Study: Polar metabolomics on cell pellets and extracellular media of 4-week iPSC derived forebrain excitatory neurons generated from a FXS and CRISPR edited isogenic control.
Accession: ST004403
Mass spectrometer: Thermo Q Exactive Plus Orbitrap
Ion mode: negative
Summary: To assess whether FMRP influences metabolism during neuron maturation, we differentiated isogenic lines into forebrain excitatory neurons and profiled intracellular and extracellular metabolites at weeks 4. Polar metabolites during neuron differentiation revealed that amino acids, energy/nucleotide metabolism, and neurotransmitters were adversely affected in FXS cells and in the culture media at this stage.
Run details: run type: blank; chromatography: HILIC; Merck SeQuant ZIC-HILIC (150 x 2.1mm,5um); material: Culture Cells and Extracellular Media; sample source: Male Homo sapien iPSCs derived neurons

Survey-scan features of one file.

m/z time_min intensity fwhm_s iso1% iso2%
112.936 13.44 1.8e5 10 - -
94.003 13.51 1.9e5 9 - -
114.018 13.53 2.1e5 12 - -
178.062 13.53 1.8e5 9 - -
117.020 13.53 1.8e5 17 - -
228.089 13.53 1.8e5 16 5 -
147.030 13.53 1.5e5 19 - -
142.040 13.53 1.4e5 19 - -
104.024 13.73 1.5e5 13 - -
121.028 13.75 4.8e5 232 - -
136.051 13.82 1.0e6 22 - -
140.965 13.90 1.4e5 71 - -
122.966 13.99 1.5e5 77 - -
74.992 14.04 2.5e5 78 - -
108.019 14.16 8.0e5 17 - -
117.020 14.16 3.0e5 12 - -
135.030 14.16 2.8e5 15 - -
161.082 14.16 2.3e5 16 - -
230.105 14.16 2.2e5 4 - -
225.089 14.16 2.0e5 17 - -
229.084 14.16 1.6e5 13 - -
84.019 14.16 1.6e5 10 - -
104.024 14.16 1.5e5 16 - -
242.105 14.16 1.4e5 6 3 4
76.003 14.16 1.4e5 16 - -
115.014 14.16 1.4e5 12 - -
230.068 14.16 1.3e5 10 - -
237.089 14.16 1.3e5 13 - -
94.040 14.16 1.3e5 22 - -
243.100 14.19 1.3e5 17 4 -
107.037 14.19 1.3e5 9 - -
76.987 14.45 5.5e5 14 - -
101.034 14.45 1.9e5 12 - -
124.059 14.45 1.3e5 9 - -
102.018 14.45 1.3e5 6 - -
87.044 14.50 5.7e5 130 - -
185.154 14.52 1.7e5 303 - -
134.054 14.55 2.0e5 10 - -
142.061 14.55 1.5e5 6 - -
146.024 14.55 1.4e5 6 - -
